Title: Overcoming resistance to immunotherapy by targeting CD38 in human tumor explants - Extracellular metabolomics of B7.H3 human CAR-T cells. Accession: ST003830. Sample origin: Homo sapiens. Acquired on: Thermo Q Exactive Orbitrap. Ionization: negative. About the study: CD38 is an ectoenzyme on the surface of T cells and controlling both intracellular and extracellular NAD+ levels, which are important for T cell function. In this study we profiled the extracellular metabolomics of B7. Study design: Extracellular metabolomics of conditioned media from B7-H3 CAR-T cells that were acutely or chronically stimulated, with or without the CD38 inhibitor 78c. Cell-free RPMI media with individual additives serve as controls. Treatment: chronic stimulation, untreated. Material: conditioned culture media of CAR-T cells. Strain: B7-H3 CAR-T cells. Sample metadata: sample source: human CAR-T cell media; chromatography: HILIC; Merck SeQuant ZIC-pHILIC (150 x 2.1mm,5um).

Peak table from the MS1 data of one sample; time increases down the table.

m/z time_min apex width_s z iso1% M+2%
371.045 7.91 5.4e5 15 - - -
288.052 7.91 5.0e5 25 - - -
322.077 7.91 3.9e5 15 - - -
491.084 7.91 3.7e5 24 - - -
80.012 7.91 2.8e5 52 - - -
439.089 7.93 1.5e6 21 1 19 -
135.045 7.93 1.1e6 47 - - -
393.083 7.93 8.5e5 20 - - -
86.025 7.93 7.7e5 30 - - -
572.078 7.93 5.7e5 15 - - -
229.035 7.93 5.4e5 22 - - -
420.082 7.93 4.3e5 17 - - -
348.062 7.93 4.2e5 25 - - -
365.090 7.93 3.9e5 24 - - -
102.027 7.93 3.7e5 23 - - -
531.127 7.93 3.5e5 9 - - -
659.129 7.93 3.2e5 20 - - -
496.054 7.93 2.6e5 24 - - -
468.104 7.95 2.7e6 15 - - -
378.072 7.95 2.0e6 23 - - -
231.062 7.95 1.5e6 36 - - -
379.086 7.95 1.5e6 23 - - -
349.058 7.95 1.4e6 28 1 13 -
364.069 7.95 1.3e6 20 1 32 -
481.117 7.95 1.2e6 11 - - -
205.052 7.95 1.2e6 22 - - -
307.083 7.95 1.1e6 22 - - -
172.025 7.95 1.1e6 33 - - -
470.082 7.95 9.6e5 22 - - -
127.999 7.95 9.2e5 46 - - -
235.045 7.95 7.7e5 29 - - -
347.078 7.95 6.9e5 21 - - -
219.175 7.95 6.7e5 74 - - -
465.105 7.95 6.3e5 23 - - -
480.099 7.95 5.6e5 15 - - -
292.049 7.95 5.4e5 10 - - -
320.079 7.95 4.8e5 23 - - -
715.809 7.95 4.8e5 14 - - -
382.082 7.95 4.6e5 11 - - -
371.083 7.95 4.6e5 18 - - -
438.093 7.95 4.5e5 20 - - -
257.030 7.95 4.2e5 38 - - -
447.095 7.95 4.1e5 22 - - -
190.044 7.95 3.8e5 13 - - -
377.072 7.95 3.7e5 22 - - -
289.961 7.95 3.2e5 15 - - -
122.975 7.95 3.1e5 39 - - -
214.055 7.95 3.0e5 26 - - -
157.014 7.95 2.8e5 16 - - -
403.116 7.95 2.8e5 20 - - -
116.928 7.95 2.6e5 24 - - -
348.074 7.97 2.9e6 21 1 16 -
277.073 7.97 2.6e6 17 1 11 -
377.088 7.97 2.5e6 24 - - -
337.094 7.97 1.9e6 13 - - -
131.018 7.97 1.6e6 7 - - -
445.082 7.97 1.3e6 20 1 24 -
218.030 7.97 1.2e6 41 - - -
162.040 7.97 1.1e6 31 - - -
165.040 7.97 1.0e6 23 - - -
317.051 7.97 1.0e6 18 - - -
406.079 7.97 9.1e5 24 - - -
192.039 7.97 8.5e5 23 - - -
234.061 7.97 6.7e5 45 - - -
422.111 7.97 6.3e5 20 - - -
553.160 7.97 6.2e5 15 - - -
111.008 7.97 6.0e5 6 - - -
176.071 7.97 5.2e5 83 - - -
284.039 7.97 5.2e5 14 - - -
336.098 7.97 5.2e5 11 - - -
352.093 7.97 5.0e5 11 - - -
148.991 7.97 4.8e5 15 - - -
327.037 7.97 4.2e5 14 - - -
566.135 7.97 4.2e5 21 - - -
423.094 7.97 4.1e5 17 - - -
394.099 7.97 3.8e5 14 - - -
393.102 7.97 3.7e5 20 - - -
395.083 7.97 3.6e5 20 - - -
425.110 7.97 3.4e5 16 - - -
309.063 7.97 3.3e5 13 - - -
453.105 7.97 3.3e5 17 - - -
170.082 7.97 3.3e5 10 - - -
89.027 7.97 3.0e5 26 - - -
306.100 7.97 2.9e5 24 - - -
367.293 7.97 2.9e5 7 - - -
167.970 7.97 2.7e5 35 - - -
173.957 7.97 2.6e5 58 - - -
215.032 7.98 1.7e6 15 - - -
382.062 7.98 7.6e5 36 1 27 -
103.999 7.98 6.8e5 47 - - -
242.051 7.98 4.3e5 14 - - -
100.040 7.98 3.9e5 47 - - -
305.000 7.98 3.9e5 26 - - -
359.119 7.98 3.8e5 11 - - -
657.151 7.98 3.6e5 15 - - -
743.205 7.98 2.9e5 11 - - -
632.060 7.98 2.6e5 35 - - -
121.050 7.98 2.6e5 22 - - -
149.045 8.00 1.6e6 13 - - -
153.016 8.00 1.2e6 16 - - -
